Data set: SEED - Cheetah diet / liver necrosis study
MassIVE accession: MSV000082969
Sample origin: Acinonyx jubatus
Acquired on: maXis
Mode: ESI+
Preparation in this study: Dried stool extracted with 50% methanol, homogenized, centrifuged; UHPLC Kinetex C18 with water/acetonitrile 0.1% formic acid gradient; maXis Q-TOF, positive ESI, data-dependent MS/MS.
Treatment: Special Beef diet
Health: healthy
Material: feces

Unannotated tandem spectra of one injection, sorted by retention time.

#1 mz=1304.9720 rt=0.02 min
mz,intensity
681.9604,6
683.9512,23
685.9508,11
701.9620,100
702.9674,12
703.9564,41
704.9461,3
711.9530,21
713.9577,14
714.9615,4
1304.9572,15

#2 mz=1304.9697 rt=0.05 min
mz,intensity
644.0110,3
681.9528,4
683.9485,18
684.9526,3
685.9544,8
701.9634,100
702.9619,12
703.9622,35
704.9652,5
711.9525,17
713.9644,7
1304.9694,16

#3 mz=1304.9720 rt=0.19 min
mz,intensity
622.0215,9
681.9667,6
683.9421,24
685.9370,5
701.9592,100
702.9608,14
703.9611,51
704.9836,6
711.9648,17
712.9620,7
713.9473,7
1304.9763,15

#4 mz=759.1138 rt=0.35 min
mz,intensity
121.0654,37
122.0683,3
138.0921,17
540.0080,3
622.0288,100
623.0301,16

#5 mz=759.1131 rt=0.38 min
mz,intensity
121.0669,32
122.0692,5
138.0922,19
139.0979,4
201.0874,4
414.1976,6
540.0085,3
622.0281,100
623.0289,23
756.3397,4
757.3487,4

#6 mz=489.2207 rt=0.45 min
mz,intensity
122.0608,3
129.1028,2
132.0661,20
166.0521,4
177.1019,2
179.0819,4
195.0766,48
196.0823,10
213.0856,7
223.0719,100
224.0753,13
225.0770,2
230.1139,2
276.1335,3
294.1476,14
322.1411,11

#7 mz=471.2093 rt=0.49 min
mz,intensity
86.0607,3
132.0666,16
133.0729,3
161.0718,5
167.0839,3
173.0929,3
177.0635,2
179.0817,3
195.0766,60
196.0812,7
223.0720,100
224.0748,14
225.0769,4
232.1420,2
294.1451,8
322.1403,8
323.1466,2

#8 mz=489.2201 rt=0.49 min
mz,intensity
84.0832,6
86.0629,5
120.0430,5
126.0560,6
132.0652,9
153.1015,5
161.0709,8
183.1096,5
195.0772,55
196.0830,8
223.0723,100
224.0773,11
232.1450,7
260.1372,6
294.1467,10
322.1303,6

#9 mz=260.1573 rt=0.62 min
mz,intensity
84.0446,18
86.0955,7
119.0515,5
120.0782,5
132.1077,6
143.1179,9
158.9741,5
168.1386,73
169.1416,15
171.0087,6
214.1445,100
215.1487,14
228.1392,6
260.1544,11

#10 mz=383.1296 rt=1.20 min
mz,intensity
110.0725,2
130.0670,5
158.0862,2
159.0913,10
160.0944,3
221.0142,45
222.0173,7
223.0289,100
224.0337,11
225.0287,58
239.0238,36
241.0387,29
242.0408,4
243.0366,18

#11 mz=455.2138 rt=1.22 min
mz,intensity
116.0707,11
122.0606,4
133.0764,3
166.0500,3
195.0772,69
196.0796,11
213.0855,2
223.0714,100
224.0751,15
232.1438,4
294.1452,9
295.1500,2
322.1395,7

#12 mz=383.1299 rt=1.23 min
mz,intensity
129.0642,2
144.0825,3
159.0920,8
212.0129,2
214.0150,2
221.0150,27
222.0167,5
223.0288,100
224.0310,6
225.0267,37
226.0326,5
237.0059,3
239.0249,17
240.0303,3
241.0413,17
243.0365,8

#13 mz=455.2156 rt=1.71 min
mz,intensity
116.0716,20
166.0483,8
179.0842,5
195.0769,56
196.0802,5
223.0720,100
224.0758,19
294.1600,6
295.1470,8
322.1413,7

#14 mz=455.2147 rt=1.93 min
mz,intensity
116.0711,14
120.0473,3
122.0617,3
133.0779,2
179.0791,2
195.0773,72
196.0805,10
213.0887,3
223.0717,100
224.0733,12
225.0783,4
294.1432,8
295.1531,3
322.1441,8
323.1406,3

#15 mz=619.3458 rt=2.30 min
mz,intensity
289.9431,5
291.9405,4
329.9586,4
331.9554,10
351.9630,9
353.9554,5
393.9720,23
395.9666,5
413.9785,14
415.9723,15
455.9891,20
457.9857,7
458.2720,6
475.9956,22
477.9909,38
540.0073,100
541.0085,9
558.0172,29

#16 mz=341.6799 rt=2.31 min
mz,intensity
70.0666,9
83.0614,5
86.0982,16
110.0716,100
111.0766,5
129.1025,5
136.0756,4
141.1004,7
160.0813,5
181.1109,5
207.0910,5
235.0840,9
249.0972,8
253.0900,6
288.1122,10
306.1172,15
307.1241,6
324.1283,14

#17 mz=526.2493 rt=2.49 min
mz,intensity
72.0825,9
116.0723,25
120.0436,8
129.1035,10
173.0946,8
177.0670,11
237.0880,13
238.0890,6
266.1147,44
267.1153,8
276.0966,7
284.1245,8
294.1116,100
295.1122,20
364.2232,7
365.1841,63
366.1880,9
393.1787,19

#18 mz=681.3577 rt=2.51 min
mz,intensity
127.0849,4
165.1038,4
173.0879,6
177.0555,28
244.1256,7
268.1309,9
325.1534,4
339.1669,9
381.2163,5
387.2138,4
414.1991,36
415.2063,9
438.2324,4
511.2504,100
512.2553,11
513.2646,9
568.2740,20
681.3537,36

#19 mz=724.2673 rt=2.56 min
mz,intensity
97.0309,10
115.0417,4
132.0669,11
133.0496,4
137.0589,26
138.0649,4
177.0549,8
179.0710,100
180.0757,12
293.1040,10
294.1064,4
309.0993,7
311.1134,86
312.1190,15
443.1495,4
460.1844,6
592.2246,10
724.2613,8

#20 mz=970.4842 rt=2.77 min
mz,intensity
177.0548,11
309.0977,19
311.1112,13
416.1421,11
541.2349,10
569.2204,15
586.2418,16
628.2988,11
682.3042,22
685.3163,19
699.3326,52
700.3326,17
770.4053,15
781.3728,17
798.3972,100
799.4051,32
800.4098,14
970.4709,24

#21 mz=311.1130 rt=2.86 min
mz,intensity
84.9611,8
110.0758,5
120.0805,6
137.0608,100
138.0627,11
145.0278,10
177.0584,12
179.0710,44

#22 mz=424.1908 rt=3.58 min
mz,intensity
70.0665,5
84.0838,5
86.0974,7
119.0866,5
124.0774,13
180.1034,100
181.1060,6
229.1553,15
240.0988,7
269.1764,8
270.1012,5
303.1687,9
305.1773,5
346.2600,5

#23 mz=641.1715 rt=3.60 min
mz,intensity
86.0980,3
136.0767,4
147.0809,2
167.0719,29
168.0753,6
173.0967,2
177.0526,2
181.0506,100
182.0545,7
183.1531,2
189.0825,2
193.1017,2
201.1237,3
207.1112,4
209.0803,24
369.2061,2
602.0114,3

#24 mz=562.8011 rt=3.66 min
mz,intensity
70.0683,12
151.0388,6
172.0726,13
183.1503,11
186.1246,7
189.0863,5
197.0918,4
202.0872,4
214.1178,9
215.1401,100
216.1428,10
217.0824,5
241.0986,6
343.1216,6
370.1318,5
388.1493,4
469.1997,4
487.2202,4

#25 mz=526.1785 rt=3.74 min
mz,intensity
196.9425,2
351.1668,2
369.1779,5
387.1865,10
388.1856,2
405.1983,9
406.1996,2
423.2052,7
425.1305,3
467.1393,3
485.1520,46
486.1561,13
487.1527,5
503.1629,100
504.1682,29
505.1684,8
521.1725,6

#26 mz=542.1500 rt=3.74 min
mz,intensity
161.0964,8
173.0961,10
361.1558,8
373.1451,11
385.1465,35
386.1496,15
403.1560,54
404.1608,22
405.1953,9
421.1684,74
422.1689,26
439.1849,9
485.1528,57
486.1518,15
501.1241,27
503.1595,100
504.1676,12
519.1288,18

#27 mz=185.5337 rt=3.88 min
mz,intensity
61.0148,4
84.9634,6
112.9977,4
118.0423,11
118.9428,4
121.0268,6
137.0267,10
146.0325,6
147.0096,20
152.0631,25
156.0164,29
160.0289,5
165.0207,40
169.0661,6
174.0256,100
175.0234,4
181.0653,14
183.0312,7

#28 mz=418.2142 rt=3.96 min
mz,intensity
120.0823,12
165.0945,3
235.1253,3
243.0577,3
294.1384,100
295.1397,28
296.1372,4

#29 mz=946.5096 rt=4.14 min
mz,intensity
141.0192,30
149.1345,10
159.0300,9
163.0602,11
177.0397,8
189.0854,9
203.1793,9
245.1892,8
403.3373,13
421.3480,99
422.3480,30
423.3575,15
439.3581,100
440.3628,32
441.3586,7
457.3696,23
571.3978,8
597.3773,8

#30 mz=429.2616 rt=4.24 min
mz,intensity
119.0856,9
131.0865,9
159.1131,6
201.1643,7
205.1214,6
243.1715,5
247.1724,7
293.2084,7
337.2578,8
355.2656,15
356.2681,11
374.1913,6
429.2600,100

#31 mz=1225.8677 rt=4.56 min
mz,intensity
337.2536,3
355.2642,82
356.2674,21
357.2707,3
373.2745,100
374.2780,26
375.2807,4
391.2849,22
392.2885,6
799.5715,6
800.5753,3
817.5815,11
818.5849,6

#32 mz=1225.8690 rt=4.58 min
mz,intensity
337.2522,3
355.2642,87
356.2678,22
357.2715,4
373.2751,100
374.2765,22
375.2808,5
391.2855,19
392.2901,6
799.5733,5
817.5779,7
818.5845,4

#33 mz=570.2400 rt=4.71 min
mz,intensity
355.2651,28
356.2650,12
393.2092,25
411.2170,39
412.2238,11
429.2285,28
430.2331,10
447.2454,19
448.2489,10
465.2532,14
491.1791,12
493.1932,8
509.1901,17
527.1989,100
528.2029,39
529.1943,15
545.2103,78
546.2152,17

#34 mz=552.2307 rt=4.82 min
mz,intensity
201.1638,7
393.2102,15
395.2253,84
396.2330,22
411.2204,24
412.2232,7
413.2379,100
414.2414,32
429.2238,6
431.2467,43
432.2499,7
493.1940,97
494.1993,33
495.1832,7
511.2040,58
512.2054,22
513.2086,6
549.3417,9

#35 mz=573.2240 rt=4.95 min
mz,intensity
166.0876,25
167.0889,3
180.1037,3
283.0606,25
284.0626,7
291.1758,4
413.2391,2
419.1956,3
430.1295,6
448.1397,100
449.1460,46
450.1508,30
451.1580,4
571.2553,3
573.2245,5

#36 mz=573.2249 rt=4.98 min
mz,intensity
100.0770,2
166.0873,28
167.0897,3
180.1042,4
283.0615,24
284.0651,3
291.1697,3
430.1310,5
448.1395,100
449.1438,37
450.1469,10
456.3491,4
573.2241,3

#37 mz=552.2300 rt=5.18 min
mz,intensity
161.1332,8
201.1642,9
349.0632,6
357.2781,11
395.2267,62
396.2293,20
413.2379,100
414.2415,17
431.2495,32
432.2525,7
449.2507,6
493.1944,84
494.1979,30
511.2049,86
512.2083,19
513.1994,6
529.2130,37
530.2176,10

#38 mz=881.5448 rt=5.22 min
mz,intensity
337.2544,4
339.2686,5
355.2640,100
356.2666,26
357.2790,52
358.2825,12
359.2837,2
373.2741,67
374.2777,20
375.2835,4
391.2854,4

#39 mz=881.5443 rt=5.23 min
mz,intensity
199.1501,2
213.1638,2
243.2120,2
245.1582,2
337.2531,3
339.2659,4
340.2732,3
355.2652,100
356.2674,32
357.2783,62
358.2835,12
373.2744,80
374.2789,17
375.2898,2
391.2863,4
397.2738,4
783.5727,2
801.5931,2

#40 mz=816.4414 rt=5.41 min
mz,intensity
85.0298,5
299.0754,11
335.0297,6
343.0636,22
355.2627,16
357.2798,9
361.0772,100
362.0797,12
373.2789,11
413.0630,5
418.2150,11
423.3656,11
427.2209,15
427.7158,6
481.3627,8
541.2476,6
647.9000,5
728.9216,6

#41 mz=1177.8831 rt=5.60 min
mz,intensity
339.2683,6
355.2680,3
357.2796,100
358.2833,26
359.2829,4
373.2765,3
375.2892,28
376.2918,6
391.2861,3
392.2915,2

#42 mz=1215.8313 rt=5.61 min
mz,intensity
823.5393,100
824.5429,52
825.5460,15
826.5480,3

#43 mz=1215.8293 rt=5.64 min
mz,intensity
413.2641,2
429.2350,2
435.2487,13
436.2442,2
819.5096,53
820.5123,58
821.3949,2
821.5207,100
822.5248,43
823.5325,25
824.5339,8
825.5251,18
826.5295,7
827.5361,3
837.5078,4
838.5306,2
839.5279,2

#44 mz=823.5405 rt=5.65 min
mz,intensity
413.2596,20
429.2390,44
430.2437,31
431.2417,26
435.2471,55
436.2545,21
447.2450,24
465.2491,41
624.3747,27
624.8701,65
625.3674,49
632.3488,44
632.8553,50
806.5312,21
819.4986,22
820.5112,46
821.5192,100
823.5341,28

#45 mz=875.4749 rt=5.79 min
mz,intensity
133.9690,3
875.4742,100

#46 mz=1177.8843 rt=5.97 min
mz,intensity
339.2692,7
357.2799,100
358.2831,31
359.2861,4
375.2901,23
376.2935,6
393.3003,3
767.5825,4
785.5927,18
786.5961,10
787.5995,3

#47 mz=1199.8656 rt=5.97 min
mz,intensity
357.2803,2
415.2829,100
416.2867,26
417.2894,4
433.2935,15
434.2966,4
608.4202,2
807.5739,19
808.5782,10
809.5794,3

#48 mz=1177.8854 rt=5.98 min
mz,intensity
339.2693,11
340.2725,3
357.2800,100
358.2831,44
359.2864,6
375.2902,29
376.2935,8
393.3005,3
767.5820,5
768.5859,2
785.5927,22
786.5962,12
787.6002,3

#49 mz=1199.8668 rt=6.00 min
mz,intensity
357.2802,3
413.2674,4
415.2829,100
416.2863,27
417.2890,4
433.2935,15
434.2968,4
608.4208,2
807.5743,19
808.5782,10
809.5798,3

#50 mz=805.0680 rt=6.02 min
mz,intensity
357.2799,27
358.2837,9
413.2671,56
414.2700,15
415.2826,100
416.2864,19
417.2877,2
433.2934,15
434.2960,3
608.4210,3
608.9209,2

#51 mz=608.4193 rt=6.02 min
mz,intensity
135.1176,7
215.1815,10
229.1973,8
247.1674,6
357.2803,100
358.2838,34
410.2590,7
411.2657,7
413.2321,7
429.2290,17
431.2502,24
432.2547,6
447.2430,30
448.2465,7
449.2572,46
450.2598,9
465.2527,8
467.2722,17

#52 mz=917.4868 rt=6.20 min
mz,intensity
127.0426,4
917.4850,100

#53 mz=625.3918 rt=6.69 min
mz,intensity
331.9532,2
393.9707,4
413.9788,2
455.9863,3
475.9935,4
477.9891,6
540.0073,14
541.0083,3
558.0172,6
622.0283,100
623.0322,27
625.3923,7

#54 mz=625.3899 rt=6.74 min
mz,intensity
393.9716,3
475.9976,3
477.9880,5
540.0064,13
541.0098,3
558.0148,4
622.0299,100
623.0316,27

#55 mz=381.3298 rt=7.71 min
mz,intensity
111.0352,6
127.0370,3
129.0495,16
130.0486,4
131.0275,3
145.0433,23
363.3176,15
365.3029,8
381.3279,100

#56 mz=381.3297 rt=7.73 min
mz,intensity
111.0384,12
113.0159,3
127.0336,8
129.0482,37
130.0504,4
133.1009,2
145.0439,15
347.2912,2
363.3177,16
364.3242,6
365.2986,8
366.3044,3
381.3299,100

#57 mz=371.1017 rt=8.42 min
mz,intensity
73.0463,15
149.0441,14
250.9722,12
266.9985,45
267.9986,19
268.9820,34
269.9794,9
278.9751,9
281.0534,20
283.0320,15
285.0112,100
286.0114,26
287.0132,15
299.0628,33
324.3284,14
355.0713,9
368.4186,8
369.4363,9

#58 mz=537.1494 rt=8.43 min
mz,intensity
73.0486,18
149.0439,10
207.0334,11
223.0645,64
224.0625,23
225.0442,38
267.0007,37
281.0507,28
285.0094,79
286.0104,23
299.0615,49
300.0616,18
301.0598,9
355.0695,100
356.0703,32
357.0667,17
358.0750,9
371.1004,20

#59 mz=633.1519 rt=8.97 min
mz,intensity
223.0652,9
224.0678,3
225.0511,4
281.0473,2
285.0132,4
287.0092,3
299.0597,3
300.0663,2
301.0634,2
343.0137,2
355.0699,9
356.0725,4
357.0706,13
358.0704,5
361.0306,3
372.0968,2
373.0970,3
633.1500,100

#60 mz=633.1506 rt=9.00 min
mz,intensity
223.0642,8
224.0646,4
225.0573,4
282.0515,3
285.0110,3
286.0070,2
287.0099,4
299.0658,5
300.0639,3
301.0638,5
343.0155,2
355.0719,8
356.0728,8
357.0682,16
358.0689,3
359.0287,3
371.1016,3
633.1512,100

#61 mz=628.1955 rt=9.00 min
mz,intensity
73.0490,10
167.0554,8
223.0643,42
224.0667,8
225.0441,26
266.9991,16
281.0511,16
285.0105,33
286.0114,8
287.0089,9
299.0626,37
300.0618,9
341.0165,10
355.0710,100
356.0710,34
357.0696,20
359.0316,17
371.1018,18

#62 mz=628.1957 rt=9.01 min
mz,intensity
149.0467,16
223.0639,80
224.0648,16
225.0432,36
227.0382,12
267.0000,25
281.0511,27
285.0078,45
297.0830,15
299.0627,52
300.0594,25
341.0176,12
355.0725,100
356.0747,50
357.0615,21
359.0263,25
371.0995,28
372.1018,12

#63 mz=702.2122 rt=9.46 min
mz,intensity
223.0635,51
224.0652,14
225.0439,14
281.0523,17
285.0117,23
297.0867,13
299.0623,50
341.0158,20
355.0709,100
356.0702,45
357.0670,18
359.0292,39
360.0252,12
361.0233,14
371.1012,26
372.1004,13
429.0903,25
430.0879,13

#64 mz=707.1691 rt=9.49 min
mz,intensity
223.0657,4
225.0612,2
281.0504,2
285.0075,3
287.0094,2
299.0628,4
301.0614,4
343.0165,2
355.0693,6
356.0707,5
357.0677,9
359.0280,2
360.0299,2
361.0299,4
373.0977,3
429.0909,2
431.0872,2
707.1686,100

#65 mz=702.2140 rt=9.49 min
mz,intensity
73.0481,9
223.0649,44
225.0441,17
226.0437,9
267.0023,11
281.0503,16
285.0098,28
297.0833,10
299.0623,51
300.0646,12
341.0183,15
355.0698,100
356.0705,39
357.0704,20
359.0281,38
360.0308,10
371.1015,26
429.0882,23

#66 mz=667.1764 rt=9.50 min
mz,intensity
147.0654,19
149.0436,20
167.0556,18
221.0875,15
225.0417,27
239.0944,20
285.0088,24
311.2946,50
341.0200,56
342.0153,18
343.0031,14
355.0699,41
356.0704,15
359.0325,100
360.0284,44
361.0273,19
429.0891,28
430.0852,14

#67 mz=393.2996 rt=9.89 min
mz,intensity
134.0972,100
322.2527,24
393.2957,41

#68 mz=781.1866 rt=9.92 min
mz,intensity
223.0681,7
281.0499,5
285.0099,8
286.0094,6
299.0596,8
301.0598,6
355.0695,20
356.0721,16
357.0668,17
358.0662,7
359.0331,7
360.0275,4
361.0306,6
371.1036,5
372.1007,4
373.0991,9
431.0832,7
781.1866,100

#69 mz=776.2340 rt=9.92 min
mz,intensity
223.0659,27
225.0437,11
266.9999,12
281.0531,22
285.0112,20
299.0635,33
300.0639,11
341.0156,15
355.0701,100
356.0724,34
357.0677,21
358.0698,10
359.0316,33
371.1018,41
372.1017,14
429.0867,23
430.0898,9
445.1200,12

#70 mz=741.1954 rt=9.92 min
mz,intensity
147.0664,12
149.0459,33
167.0566,37
221.0857,14
225.0436,20
239.0961,33
281.0522,54
282.0514,12
299.0618,100
300.0630,28
301.0631,12
341.0187,29
344.9781,18
355.0700,22
359.0297,48
360.0280,15
415.0371,32
429.0901,17

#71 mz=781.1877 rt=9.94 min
mz,intensity
223.0647,9
224.0651,5
281.0502,4
285.0100,5
299.0627,11
301.0616,7
355.0703,21
356.0720,15
357.0688,19
358.0691,5
359.0302,8
360.0283,5
361.0257,5
371.0999,5
373.0987,5
430.0895,4
431.0878,5
781.1875,100

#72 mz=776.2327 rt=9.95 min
mz,intensity
223.0645,27
225.0440,11
267.0002,9
281.0513,18
285.0102,18
297.0833,9
299.0619,37
341.0176,14
355.0706,100
356.0705,32
357.0677,20
359.0286,28
360.0297,11
371.1015,32
372.1026,10
429.0884,19
430.0898,10
445.1197,9

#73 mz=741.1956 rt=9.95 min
mz,intensity
147.0666,14
149.0460,33
167.0561,33
221.0859,16
225.0450,22
239.0953,28
281.0513,45
282.0511,18
285.0119,13
299.0619,100
300.0626,26
301.0602,15
341.0199,27
355.0707,15
359.0294,46
360.0316,20
415.0360,23
416.0378,11

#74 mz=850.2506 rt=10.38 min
mz,intensity
223.0645,24
281.0526,14
285.0108,16
297.0844,9
299.0630,33
341.0192,13
355.0705,100
356.0711,36
357.0687,25
359.0306,31
360.0300,10
371.1015,47
372.1040,16
373.0925,9
429.0893,24
430.0898,13
431.0888,7
445.1211,15
